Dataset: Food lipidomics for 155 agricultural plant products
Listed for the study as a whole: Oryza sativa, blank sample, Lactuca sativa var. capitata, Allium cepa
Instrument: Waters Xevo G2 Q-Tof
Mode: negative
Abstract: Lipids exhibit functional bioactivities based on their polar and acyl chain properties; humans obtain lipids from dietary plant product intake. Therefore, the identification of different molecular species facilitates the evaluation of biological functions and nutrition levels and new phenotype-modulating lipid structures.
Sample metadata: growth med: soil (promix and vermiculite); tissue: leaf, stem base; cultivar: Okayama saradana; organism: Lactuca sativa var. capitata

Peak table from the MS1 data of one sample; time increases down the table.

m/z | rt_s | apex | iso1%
760.260 | 172 | 2.2e2 | -
746.471 | 172 | 1.5e2 | -
136.049 | 172 | 3.5e2 | -
835.538 | 172 | 2.1e2 | -
635.387 | 172 | 1.9e2 | -
257.818 | 172 | 4.8e2 | -
691.441 | 172 | 2.5e2 | -
989.549 | 172 | 1.6e2 | -
158.976 | 173 | 4.6e2 | -
221.844 | 173 | 4.0e2 | -
384.158 | 173 | 3.0e2 | -
786.501 | 173 | 2.7e2 | -
672.468 | 173 | 2.4e2 | -
130.041 | 173 | 1.9e2 | -
840.517 | 173 | 3.4e2 | -
987.547 | 173 | 2.1e2 | -
356.166 | 173 | 1.7e2 | -
1015.567 | 173 | 1.7e2 | -
844.478 | 173 | 1.5e2 | -
355.161 | 174 | 3.3e2 | -
999.570 | 174 | 1.4e2 | -
858.555 | 174 | 5.2e2 | -
728.462 | 174 | 2.2e2 | -
199.807 | 174 | 6.5e2 | -
158.973 | 174 | 3.5e2 | -
1050.540 | 174 | 1.8e2 | -
831.495 | 175 | 6.2e2 | -
827.511 | 175 | 4.3e2 | -
1597.827 | 175 | 1.8e2 | -
134.036 | 175 | 1.7e2 | -
987.532 | 175 | 1.5e2 | -
841.556 | 175 | 3.3e2 | -
257.817 | 175 | 2.6e2 | -
890.540 | 175 | 2.0e2 | -
903.471 | 175 | 5.7e2 | -
197.808 | 175 | 4.7e2 | -
887.490 | 176 | 3.7e2 | 90
144.883 | 176 | 2.7e2 | -
849.527 | 176 | 2.1e2 | -
693.450 | 176 | 4.2e2 | 54
859.540 | 176 | 2.2e2 | -
142.885 | 176 | 1.9e2 | -
485.286 | 176 | 1.6e2 | -
136.055 | 176 | 2.2e2 | -
158.977 | 176 | 4.7e2 | 20
1049.543 | 176 | 1.5e2 | -
180.841 | 177 | 5.5e2 | -
965.486 | 177 | 4.0e2 | -
342.277 | 177 | 3.0e2 | -
824.480 | 177 | 2.6e2 | -
950.508 | 177 | 1.7e2 | -
671.467 | 177 | 5.2e2 | -
904.492 | 177 | 3.8e2 | -
828.487 | 177 | 3.4e2 | -
998.560 | 177 | 3.2e2 | -
670.456 | 177 | 1.9e2 | -
291.196 | 177 | 1.5e2 | -
834.504 | 177 | 6.8e2 | -
888.475 | 177 | 5.5e2 | -
695.460 | 177 | 4.1e2 | -
844.482 | 177 | 3.3e2 | -
527.277 | 177 | 2.6e2 | -
691.435 | 177 | 1.7e2 | -
823.481 | 178 | 6.9e2 | -
903.485 | 178 | 5.8e2 | -
874.530 | 178 | 4.8e2 | -
807.508 | 178 | 3.2e2 | -
949.496 | 178 | 4.2e2 | -
878.535 | 178 | 2.8e2 | -
221.847 | 178 | 2.5e2 | -
790.506 | 178 | 5.6e2 | -
322.720 | 178 | 2.5e2 | -
905.469 | 178 | 1.9e2 | -
850.503 | 178 | 4.4e2 | -
513.305 | 178 | 3.1e2 | -
671.457 | 179 | 5.1e2 | -
197.806 | 179 | 5.1e2 | -
123.056 | 179 | 2.0e2 | -
824.517 | 179 | 1.7e2 | -
221.842 | 179 | 5.2e2 | -
219.849 | 179 | 4.7e2 | -
841.550 | 179 | 3.8e2 | -
831.501 | 179 | 3.3e2 | -
606.421 | 179 | 2.6e2 | -
837.538 | 180 | 5.5e2 | -
757.468 | 180 | 5.5e2 | 45
669.448 | 180 | 2.5e2 | -
793.440 | 180 | 2.0e2 | -
752.480 | 180 | 2.1e2 | -
160.841 | 180 | 1.8e2 | -
695.466 | 181 | 6.4e2 | -
257.820 | 181 | 2.8e2 | -
160.845 | 181 | 1.9e2 | -
199.808 | 181 | 3.9e2 | -
255.822 | 181 | 3.0e2 | -
158.977 | 181 | 2.8e2 | -
696.472 | 181 | 3.4e2 | -
860.540 | 181 | 2.0e2 | -
645.410 | 181 | 1.8e2 | -
833.509 | 182 | 4.2e2 | -
180.838 | 182 | 5.2e2 | -
195.809 | 182 | 5.2e2 | -
694.472 | 182 | 4.6e2 | -
841.535 | 182 | 2.5e2 | -
162.840 | 182 | 2.1e2 | -
187.945 | 182 | 1.5e2 | -
106.038 | 182 | 3.0e2 | -
320.716 | 183 | 1.6e2 | -
691.442 | 183 | 2.5e2 | -
549.400 | 183 | 2.0e2 | -
884.584 | 183 | 1.8e2 | -
137.008 | 183 | 1.8e2 | -
844.559 | 183 | 3.3e2 | -
975.599 | 183 | 2.6e2 | -
929.584 | 183 | 1.8e2 | -
221.844 | 184 | 4.0e2 | -
635.387 | 184 | 2.4e2 | -
645.419 | 184 | 3.8e2 | -
850.515 | 184 | 1.5e2 | -
956.514 | 184 | 2.7e2 | -
672.479 | 184 | 1.7e2 | -
841.549 | 184 | 4.3e2 | -
693.445 | 184 | 2.8e2 | -
123.052 | 184 | 2.5e2 | -
930.601 | 184 | 2.4e2 | -
694.451 | 185 | 2.1e2 | -
824.468 | 185 | 2.9e2 | -
124.047 | 185 | 2.2e2 | -
261.893 | 185 | 1.7e2 | -
957.523 | 185 | 2.4e2 | -
324.714 | 185 | 1.5e2 | -
197.810 | 185 | 6.3e2 | -
697.485 | 186 | 2.6e2 | -
136.051 | 186 | 1.6e2 | -
854.526 | 186 | 1.8e2 | -
671.465 | 186 | 5.9e2 | -
833.533 | 186 | 2.4e2 | -
549.403 | 187 | 5.2e2 | -
956.524 | 187 | 3.3e2 | -
670.466 | 187 | 2.2e2 | -
816.532 | 187 | 5.9e2 | 45
766.522 | 187 | 2.1e2 | -
195.813 | 187 | 6.8e2 | -
839.560 | 187 | 2.3e2 | -
825.501 | 187 | 5.6e2 | 69
805.527 | 187 | 4.8e2 | -
853.516 | 187 | 3.2e2 | -
860.574 | 187 | 3.1e2 | -
199.808 | 187 | 2.8e2 | -
194.083 | 187 | 1.6e2 | -
813.461 | 187 | 1.4e2 | -
840.547 | 188 | 5.7e2 | -
199.803 | 188 | 2.3e2 | -
137.009 | 188 | 2.0e2 | -
694.449 | 188 | 3.3e2 | -
825.486 | 188 | 6.4e2 | -
593.435 | 188 | 2.2e2 | -
947.618 | 188 | 1.8e2 | -
100.933 | 188 | 5.3e2 | -
788.524 | 188 | 1.9e2 | -
905.488 | 189 | 2.3e2 | -
158.976 | 189 | 6.6e2 | -
219.844 | 189 | 5.1e2 | -
530.439 | 189 | 2.9e2 | -
144.883 | 189 | 2.4e2 | -
669.461 | 189 | 2.1e2 | -
823.541 | 191 | 3.1e2 | -
257.819 | 191 | 1.7e2 | -
123.058 | 191 | 2.6e2 | -
964.354 | 191 | 2.5e2 | -
939.411 | 192 | 3.8e2 | -
979.423 | 192 | 2.4e2 | -
322.717 | 194 | 2.8e2 | -
788.465 | 194 | 6.3e2 | -
905.489 | 194 | 3.7e2 | -
322.713 | 194 | 3.3e2 | -
838.299 | 194 | 2.4e2 | -
818.560 | 195 | 5.1e2 | -
714.444 | 195 | 1.9e2 | -
873.573 | 195 | 2.9e2 | -
800.548 | 195 | 2.7e2 | -
861.569 | 197 | 3.6e2 | -
764.466 | 197 | 3.4e2 | -
127.052 | 198 | 1.5e2 | -
672.473 | 199 | 1.7e2 | -
158.975 | 200 | 4.7e2 | 15
829.493 | 200 | 3.9e2 | -
625.408 | 200 | 1.7e2 | -
1144.637 | 200 | 4.4e2 | -
912.598 | 200 | 3.4e2 | -
669.451 | 200 | 2.8e2 | -
787.524 | 200 | 1.5e2 | -
182.840 | 201 | 1.7e2 | -
485.275 | 202 | 2.0e2 | -
980.563 | 202 | 2.0e2 | -
431.372 | 204 | 4.2e2 | -
109.040 | 205 | 4.1e2 | -
635.443 | 206 | 5.1e2 | -
805.492 | 206 | 3.7e2 | -
867.523 | 206 | 4.4e2 | -
